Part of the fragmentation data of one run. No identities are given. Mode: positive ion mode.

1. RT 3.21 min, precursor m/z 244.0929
84.0446(713)
87.0554(362)
98.0237(91)
102.0551(999)
129.0659(70)
139.0503(142)
157.0610(323)
166.0501(116)
171.0766(158)
173.0907(88)
181.0609(352)
185.0559(113)
199.0714(394)
209.0560(146)
216.0981(179)
217.0804(104)
226.0826(161)
244.0914(674)

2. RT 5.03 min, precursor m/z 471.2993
56.9654(47)
237.1161(104)
255.1271(999)
273.1376(684)
278.1430(82)
291.1487(61)
296.1536(86)
435.2779(90)
453.2890(154)
471.3024(33)

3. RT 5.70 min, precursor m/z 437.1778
337.1156(30)
373.1347(83)
391.1469(999)
396.1522(57)
409.1586(184)
414.1659(239)
432.1774(107)

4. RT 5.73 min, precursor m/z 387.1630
56.9653(114)
136.9212(54)
154.9322(148)
172.9429(800)
190.9535(999)
195.9587(65)
208.9642(53)
213.9691(87)
305.1075(43)
323.1205(196)
341.1311(991)
346.1379(50)
359.1408(100)
364.1467(135)

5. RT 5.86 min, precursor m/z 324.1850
56.9654(94)
265.1478(189)
283.1586(999)
301.1692(447)
306.1744(110)
324.1875(64)

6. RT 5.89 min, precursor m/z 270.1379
56.9653(99)
116.9715(32)
186.2223(219)
211.1021(35)
229.1113(322)
247.1221(999)
252.1264(46)
265.1326(307)
270.1373(111)

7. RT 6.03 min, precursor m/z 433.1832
351.1292(36)
387.1516(235)
405.1624(999)
410.1684(40)
423.1729(171)
428.1782(163)

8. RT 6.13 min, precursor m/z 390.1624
80.0576(33)
135.0763(32)
154.9653(41)
241.1480(85)
243.1640(340)
259.1582(38)
261.1744(378)
269.1790(61)
284.1896(50)
285.1736(55)
287.1896(970)
305.2003(121)
328.2166(48)
349.1362(305)
352.9087(38)
367.1469(999)
385.1581(140)
390.1606(160)

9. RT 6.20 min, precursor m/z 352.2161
56.9654(36)
293.1787(215)
311.1897(999)
329.2003(673)
334.2052(83)
347.2110(146)
352.2166(121)

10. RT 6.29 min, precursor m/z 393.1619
56.9655(60)
119.0027(62)
241.1473(96)
243.1634(630)
259.1577(114)
261.1737(666)
279.1860(52)
279.3513(49)
284.1896(91)
287.1897(609)
293.1805(72)
311.1899(343)
313.2052(197)
329.2000(252)
331.2156(999)
349.2296(47)
388.1555(116)
393.1629(924)

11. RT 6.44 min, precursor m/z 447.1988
365.1430(50)
383.1556(32)
392.1612(35)
401.1677(360)
419.1781(999)
424.1848(45)
437.1884(162)
442.1938(149)

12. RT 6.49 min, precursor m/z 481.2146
52.0388(22)
102.8709(24)
115.1279(26)
163.0279(68)
182.8103(26)
207.0549(28)
213.7525(25)
243.1635(92)
261.1753(133)
287.1899(235)
313.2051(49)
331.2155(157)
357.2311(105)
375.2443(110)
401.2581(299)
419.2684(47)
481.2154(999)

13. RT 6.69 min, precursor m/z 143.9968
56.9653(91)
70.0132(32)
79.0182(249)
80.0161(32)
84.9599(999)
88.0234(170)
89.0216(55)
102.9705(319)
120.9654(78)
120.9811(296)
125.9867(44)
134.0127(62)
138.9915(41)
143.9971(63)

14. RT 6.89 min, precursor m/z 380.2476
321.2104(395)
339.2212(999)
357.2320(531)
362.2373(97)
375.2422(59)
380.2483(92)

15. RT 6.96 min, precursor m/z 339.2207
56.9653(46)
57.0704(20)
98.9840(17)
321.2104(469)
339.2211(999)

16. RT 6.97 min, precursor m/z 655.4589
102.9877(44)
128.0432(48)
335.1675(296)
336.1794(62)
337.1825(999)
355.1935(713)
378.2100(207)

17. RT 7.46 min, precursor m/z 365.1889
72.9375(38)
90.9478(65)
263.0936(36)
279.1054(155)
281.1202(294)
283.1341(113)
297.1149(87)
299.1304(298)
301.1465(999)
319.1571(956)
322.1468(56)
324.1619(130)
337.1679(97)
342.1740(162)

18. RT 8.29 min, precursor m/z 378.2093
85.0641(35)
90.9479(42)
101.0790(33)
257.0853(55)
296.8062(47)
331.1353(52)
333.1525(103)
335.1673(492)
337.1465(64)
337.1835(812)
337.2215(72)
353.1779(65)
355.1936(999)
376.1916(41)
378.2093(252)

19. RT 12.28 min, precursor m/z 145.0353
97.0077(92)
121.9662(120)
122.0193(999)
145.0353(109)

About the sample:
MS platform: Q Exactive
Preparation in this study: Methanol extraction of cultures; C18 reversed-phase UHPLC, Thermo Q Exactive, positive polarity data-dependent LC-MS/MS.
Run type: medium control
Study: Cheese culture extracts 20190516
Accession: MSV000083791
